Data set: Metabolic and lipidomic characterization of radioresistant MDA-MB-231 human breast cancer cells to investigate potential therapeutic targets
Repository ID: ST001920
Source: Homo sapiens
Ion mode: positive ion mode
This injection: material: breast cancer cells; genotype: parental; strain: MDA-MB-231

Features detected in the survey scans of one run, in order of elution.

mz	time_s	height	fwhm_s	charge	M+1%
607.1	76	1.8e4	7	-	-
703.5	76	2.9e4	14	-	-
732.0	76	2.8e4	1	-	-
744.5	76	2.4e4	5	1	59
1036.9	76	2.2e4	7	-	-
1038.2	76	1.9e4	2	-	-
770.6	76	1.9e4	4	-	-
599.8	76	1.8e4	2	-	-
894.1	76	1.7e4	3	-	-
593.0	76	3.1e4	6	-	-
686.3	76	2.4e4	1	-	-
816.0	76	2.1e4	3	-	-
780.5	76	2.0e4	9	-	-
719.5	76	1.9e4	5	-	-
578.2	76	2.9e4	2	-	-
687.2	76	2.0e4	9	-	-
792.5	76	1.9e4	7	-	-
612.3	76	1.8e4	1	-	-
746.5	76	3.5e4	4	1	58
944.0	76	2.0e4	12	-	-
616.9	76	1.9e4	5	-	-
1169.9	76	1.8e4	2	-	-
817.0	76	2.8e4	2	-	-
805.3	76	2.6e4	4	-	-
704.6	76	2.5e4	3	-	-
1087.7	76	2.4e4	1	1	59
1071.5	76	1.7e4	3	-	-
720.4	76	3.6e4	7	-	-
783.5	76	2.4e4	4	-	-
1036.3	76	2.3e4	12	-	-
799.0	76	2.2e4	10	-	-
611.7	76	2.0e4	5	-	-
798.0	76	2.0e4	14	-	-
831.9	76	2.0e4	6	-	-
707.5	76	2.0e4	10	-	-
641.1	76	1.9e4	10	-	-
522.6	76	1.8e4	1	-	-
798.3	76	2.2e4	5	-	-
836.8	76	1.8e4	1	-	-
579.3	77	3.1e4	2	-	-
585.2	77	2.9e4	4	-	-
1168.5	77	2.6e4	7	-	-
718.2	77	2.4e4	2	-	-
832.7	77	2.0e4	5	-	-
592.0	77	1.9e4	5	-	-
805.6	77	1.8e4	4	-	-
671.5	77	1.8e4	3	-	-
758.2	77	3.5e4	7	-	-
532.1	77	3.2e4	3	1	44
609.1	77	2.9e4	1	-	-
721.8	77	1.8e4	1	-	-
762.9	77	2.5e4	2	-	-
1035.6	77	2.5e4	8	-	-
734.2	77	2.3e4	6	-	-
835.2	77	2.2e4	10	-	-
772.7	77	2.1e4	8	-	-
813.9	77	1.9e4	14	-	-
838.5	77	1.9e4	4	-	-
668.2	77	1.8e4	1	-	-
800.3	77	3.6e4	3	-	-
809.5	77	2.3e4	2	-	-
821.6	77	2.0e4	8	-	-
1008.5	77	2.0e4	7	-	-
807.5	77	1.9e4	2	-	-
1055.6	77	1.8e4	2	-	-
705.5	77	1.7e4	3	-	-
985.3	77	2.3e4	11	-	-
796.2	77	2.2e4	3	-	-
508.9	77	1.9e4	4	-	-
818.2	77	3.4e4	3	-	-
782.4	77	2.9e4	1	-	-
706.5	77	2.8e4	7	-	-
985.3	77	2.7e4	1	-	-
824.7	77	2.3e4	5	-	-
598.6	77	2.1e4	8	-	-
1071.7	77	2.0e4	1	-	-
585.4	77	1.8e4	5	-	-
1169.1	77	2.4e4	4	-	-
576.8	77	2.4e4	3	-	-
580.0	77	2.0e4	5	-	-
686.7	77	1.8e4	5	-	-
759.6	77	3.2e4	5	-	-
704.5	77	2.5e4	10	-	-
796.7	77	2.4e4	4	-	-
721.4	77	2.2e4	1	-	-
776.3	77	1.9e4	10	-	-
817.8	77	3.2e4	1	-	-
718.5	77	2.8e4	7	-	-
762.8	77	2.7e4	1	-	-
1034.4	77	2.4e4	2	1	74
986.3	77	2.4e4	3	-	-
796.5	77	2.4e4	3	-	-
834.5	77	2.3e4	15	-	-
684.1	77	2.2e4	7	-	-
986.6	77	2.0e4	6	-	-
774.8	77	1.9e4	2	-	-
806.3	77	1.9e4	4	-	-
774.5	78	3.0e4	2	-	-
1006.7	78	1.7e4	1	-	-
612.3	78	2.4e4	2	-	-
564.5	78	2.1e4	4	-	-
504.7	78	1.9e4	2	-	-
809.4	78	1.9e4	6	-	-
730.6	78	1.8e4	6	-	-
821.2	78	2.5e4	4	-	-
776.1	78	2.2e4	11	-	-
824.1	78	1.9e4	5	-	-
580.5	78	2.2e4	4	-	-
790.4	78	2.1e4	4	-	-
985.9	78	1.9e4	10	-	-
770.4	78	1.9e4	4	1	74
677.5	78	1.8e4	1	-	-
532.2	78	3.6e4	2	-	-
612.8	78	2.2e4	7	-	-
815.7	78	2.1e4	9	-	-
616.7	78	2.0e4	5	-	-
671.1	78	1.8e4	8	-	-
800.1	78	3.0e4	3	-	-
805.1	78	2.7e4	7	-	-
772.8	78	2.5e4	10	1	72
794.3	78	2.3e4	2	-	-
833.7	78	2.3e4	4	-	-
833.3	78	1.7e4	3	-	-
804.7	78	3.4e4	4	-	-
794.6	78	2.3e4	3	-	-
631.2	78	1.9e4	3	-	-
1008.8	78	1.9e4	1	-	-
783.8	78	1.8e4	1	-	-
1033.1	78	1.8e4	6	-	-
688.2	78	1.7e4	2	-	-
1037.7	78	1.7e4	5	-	-
823.7	78	2.3e4	2	-	-
777.1	78	1.8e4	2	-	-
1013.8	79	3.2e4	4	1	54
797.0	79	2.3e4	1	-	-
1168.6	79	2.2e4	3	-	-
642.0	79	1.7e4	4	-	-
895.8	79	3.6e4	7	-	-
783.0	79	2.5e4	2	-	-
732.0	79	2.1e4	4	-	-
1039.1	79	2.1e4	3	-	-
1086.4	79	1.9e4	1	1	69
626.7	79	2.1e4	2	-	-
668.2	79	2.1e4	2	-	-
816.8	79	3.3e4	4	-	-
825.8	79	3.2e4	1	-	-
774.1	79	2.5e4	2	-	-
747.5	79	2.4e4	7	-	-
522.4	79	2.0e4	4	-	-
1069.8	79	2.0e4	6	1	92
1043.6	79	1.9e4	5	-	-
504.6	79	1.9e4	5	-	-
824.2	79	1.9e4	2	-	-
749.5	79	1.7e4	2	-	-
789.6	79	3.7e4	12	-	-
608.5	79	3.2e4	3	-	-
762.9	79	2.6e4	1	-	-
795.6	79	2.0e4	5	-	-
810.9	79	2.0e4	5	-	-
836.4	79	1.8e4	4	1	68
508.5	79	2.6e4	6	-	-
798.6	79	2.6e4	10	-	-
595.9	79	2.3e4	14	-	-
626.9	79	2.2e4	12	-	-
806.3	79	2.0e4	5	-	-
535.2	79	2.0e4	5	-	-
792.5	79	1.9e4	9	-	-
835.5	79	1.9e4	5	-	-
812.7	79	1.8e4	9	1	72
826.2	79	1.7e4	2	-	-
592.7	79	2.9e4	7	-	-
799.0	79	2.7e4	10	-	-
943.8	79	2.3e4	2	-	-
591.0	79	2.2e4	3	-	-
594.3	79	3.0e4	3	-	-
810.6	79	2.5e4	5	-	-
1169.3	79	1.8e4	5	-	-
703.6	80	2.7e4	11	-	-
815.3	80	2.3e4	9	-	-
1042.9	80	2.1e4	6	-	-
606.7	80	1.9e4	9	-	-
670.9	80	1.7e4	5	-	-
768.7	80	2.1e4	1	-	-
1020.8	80	2.1e4	2	-	-
986.4	80	2.0e4	1	-	-
799.8	80	2.0e4	1	-	-
795.3	80	1.9e4	6	-	-
785.3	80	3.2e4	1	-	-
585.3	80	1.9e4	2	-	-
776.8	80	1.8e4	5	-	-
1014.4	80	2.7e4	4	-	-
783.5	80	2.7e4	4	-	-
609.0	80	2.3e4	2	-	-
895.3	80	2.2e4	2	-	-
617.0	80	2.1e4	6	-	-
813.6	80	1.7e4	6	-	-
806.8	80	2.8e4	0	-	-
532.6	80	2.2e4	1	-	-
563.9	80	2.1e4	1	-	-
797.6	80	1.7e4	7	-	-
681.1	80	2.3e4	2	-	-
748.5	80	2.0e4	12	-	-
612.2	80	2.0e4	2	-	-
813.4	80	2.0e4	10	-	-
895.7	80	3.1e4	11	-	-
718.5	80	3.1e4	6	-	-
600.7	80	1.9e4	5	-	-
609.2	80	2.5e4	1	-	-
796.6	80	2.5e4	9	-	-
894.2	80	1.9e4	1	-	-
1070.8	80	1.9e4	2	-	-
780.5	80	1.8e4	4	-	-
783.6	81	3.5e4	3	-	-
594.5	81	3.2e4	4	-	-
610.3	81	3.1e4	3	-	-
896.3	81	2.8e4	3	-	-
895.8	81	2.7e4	13	-	-
1035.7	81	2.6e4	2	-	-
833.0	81	2.5e4	7	-	-
537.2	81	2.4e4	3	-	-
1034.0	81	2.2e4	2	1	96
686.2	81	2.0e4	1	-	-
596.9	81	1.9e4	1	-	-
747.9	81	1.8e4	2	-	-
508.7	81	2.8e4	12	-	-
768.5	81	2.7e4	8	-	-
626.9	81	2.4e4	5	-	-
561.2	81	2.1e4	5	-	-
792.6	81	2.4e4	1	-	-
533.4	81	2.4e4	1	-	-
774.6	81	2.2e4	5	-	-
836.7	81	2.2e4	4	-	-
959.8	81	1.7e4	2	-	-
1009.0	81	3.3e4	3	-	-
734.7	81	3.3e4	1	-	-
1034.6	81	2.1e4	13	-	-
577.9	81	2.6e4	5	-	-
783.0	81	2.3e4	3	-	-
799.3	81	2.1e4	5	-	-
532.5	81	2.0e4	1	-	-
770.6	81	1.9e4	5	-	-
800.0	81	2.3e4	1	-	-
1033.7	81	2.0e4	2	-	-
832.1	81	2.0e4	6	-	-
794.3	81	1.8e4	4	-	-
759.4	81	3.3e4	14	-	-
834.2	81	2.5e4	6	-	-
809.7	81	2.0e4	10	-	-
592.0	81	2.0e4	6	-	-
1045.2	81	1.9e4	1	-	-
680.0	81	1.8e4	7	-	-
895.6	82	3.1e4	5	-	-
576.8	82	2.8e4	6	-	-
757.9	82	2.2e4	1	-	-
685.7	82	2.1e4	3	-	-
797.8	82	2.0e4	1	-	-
704.8	82	2.0e4	6	-	-
794.5	82	2.3e4	6	-	-
834.8	82	2.2e4	6	-	-
685.3	82	2.2e4	1	-	-
775.6	82	1.8e4	6	-	-
782.6	82	2.7e4	2	-	-
1036.0	82	2.5e4	6	-	-
724.4	82	1.8e4	1	-	-
707.6	82	2.0e4	5	-	-
828.2	82	1.8e4	3	-	-
1042.5	82	1.7e4	1	1	84
746.7	82	3.1e4	2	-	-
808.6	82	2.8e4	9	-	-
812.5	82	1.7e4	6	-	-
706.8	82	2.5e4	5	1	56
945.1	82	1.8e4	5	1	83
610.8	82	3.2e4	2	-	-
732.2	82	2.6e4	1	-	-
685.0	82	2.4e4	10	1	62
719.5	82	2.3e4	7	-	-
688.0	82	2.0e4	2	-	-
1169.4	82	1.7e4	7	-	-
834.0	82	1.7e4	1	-	-
757.5	82	1.7e4	1	-	-
613.1	82	2.3e4	5	-	-
747.6	82	2.2e4	5	-	-
625.5	82	2.1e4	6	-	-
735.5	82	2.0e4	11	-	-
1034.1	82	1.8e4	2	-	-
522.3	82	1.7e4	3	-	-
720.7	83	3.6e4	1	1	45
533.1	83	1.9e4	9	-	-
814.3	83	1.8e4	3	-	-
622.6	83	1.8e4	2	-	-
1041.8	83	1.7e4	8	-	-
703.4	83	2.3e4	13	-	-
825.4	83	2.1e4	12	-	-
703.2	83	1.9e4	4	-	-
583.0	83	1.8e4	1	-	-
600.3	83	1.8e4	4	-	-
812.5	83	2.2e4	7	-	-
1038.9	83	1.8e4	9	1	75
632.3	83	1.7e4	1	-	-
532.2	83	3.4e4	5	-	-
986.6	83	2.5e4	1	-	-
584.8	83	2.3e4	3	-	-
834.2	83	2.1e4	8	-	-
686.8	83	2.1e4	8	-	-
896.9	83	2.0e4	2	1	72
685.2	83	2.1e4	2	-	-
794.8	83	1.9e4	4	-	-
838.4	83	1.7e4	3	-	-
720.2	83	3.3e4	3	-	-
1014.4	83	3.3e4	3	-	-
507.3	83	3.2e4	1	-	-
986.2	83	2.1e4	7	-	-
1168.3	83	2.8e4	1	-	-
1036.6	83	2.4e4	9	-	-
611.8	83	2.3e4	4	-	-
823.1	83	2.1e4	14	-	-
790.6	83	2.0e4	6	-	-
922.6	83	1.8e4	1	-	-
706.5	83	3.1e4	4	-	-
805.1	83	3.1e4	8	-	-
578.8	83	3.0e4	4	-	-
810.5	83	3.0e4	5	-	-
576.8	83	2.8e4	13	-	-
721.3	83	2.8e4	9	-	-
833.1	83	2.5e4	5	-	-
576.3	83	2.5e4	2	-	-
593.4	83	2.1e4	4	-	-
795.8	83	2.1e4	7	-	-
831.2	83	1.8e4	6	-	-
594.4	84	3.5e4	5	-	-
762.8	84	2.6e4	4	-	-
832.1	84	2.3e4	1	-	-
796.0	84	2.0e4	3	-	-
823.5	84	2.0e4	4	-	-
1038.3	84	1.7e4	8	-	-
532.2	84	3.5e4	5	-	-
611.0	84	3.5e4	5	-	-
718.5	84	2.8e4	9	-	-
684.1	84	2.5e4	8	-	-
563.8	84	2.3e4	6	-	-
757.8	84	2.2e4	3	-	-
577.7	84	2.0e4	4	-	-
825.3	84	1.8e4	5	1	71
631.0	84	1.8e4	4	-	-
762.5	84	3.2e4	3	-	-
577.3	84	2.4e4	6	-	-
744.5	84	2.2e4	3	-	-
1039.5	84	2.1e4	4	-	-
614.6	84	2.1e4	5	-	-
584.7	84	2.0e4	5	-	-
508.9	84	2.0e4	2	-	-
631.0	84	1.7e4	9	-	-
746.5	84	3.7e4	11	-	-
815.0	84	2.8e4	8	1	82
1169.7	84	1.8e4	1	-	-
1099.6	84	1.7e4	2	-	-
608.8	84	3.0e4	12	-	-
585.1	84	2.8e4	5	-	-
777.3	84	2.0e4	3	-	-
671.7	84	2.0e4	2	-	-
811.7	84	1.9e4	6	-	-
944.2	84	1.8e4	7	-	-
704.2	84	1.7e4	1	-	-
532.5	84	2.2e4	2	-	-
595.7	84	2.0e4	7	-	-
1042.9	84	1.8e4	5	-	-
1033.5	84	1.8e4	6	-	-
821.4	84	2.7e4	3	-	-
626.8	84	2.3e4	11	-	-
719.5	84	2.2e4	16	-	-
580.0	84	2.1e4	5	-	-
768.5	84	2.0e4	6	-	-
747.5	84	2.0e4	7	-	-
746.2	84	1.9e4	1	-	-
756.7	84	1.8e4	1	-	-
599.6	84	1.7e4	2	-	-
576.4	84	2.5e4	11	-	-
944.6	84	2.0e4	2	-	-
626.9	84	1.9e4	1	-	-
616.6	84	1.9e4	6	-	-
754.6	84	1.9e4	3	-	-
676.2	84	1.7e4	2	-	-
1168.1	85	2.2e4	2	-	-
798.8	85	2.2e4	4	-	-
797.3	85	2.1e4	4	-	-
614.1	85	2.0e4	8	-	-
598.6	85	2.0e4	14	-	-
707.5	85	1.9e4	2	-	-
793.4	85	1.8e4	9	-	-
613.1	85	1.7e4	1	-	-
896.5	85	2.6e4	13	-	-
768.6	85	2.3e4	4	1	75
632.9	85	2.2e4	6	-	-
585.6	85	1.9e4	1	-	-
1087.8	85	1.8e4	6	1	84
817.3	85	3.0e4	3	-	-
611.7	85	2.2e4	11	-	-
797.2	85	2.1e4	6	-	-
687.2	85	1.8e4	11	-	-
598.2	85	2.5e4	4	-	-
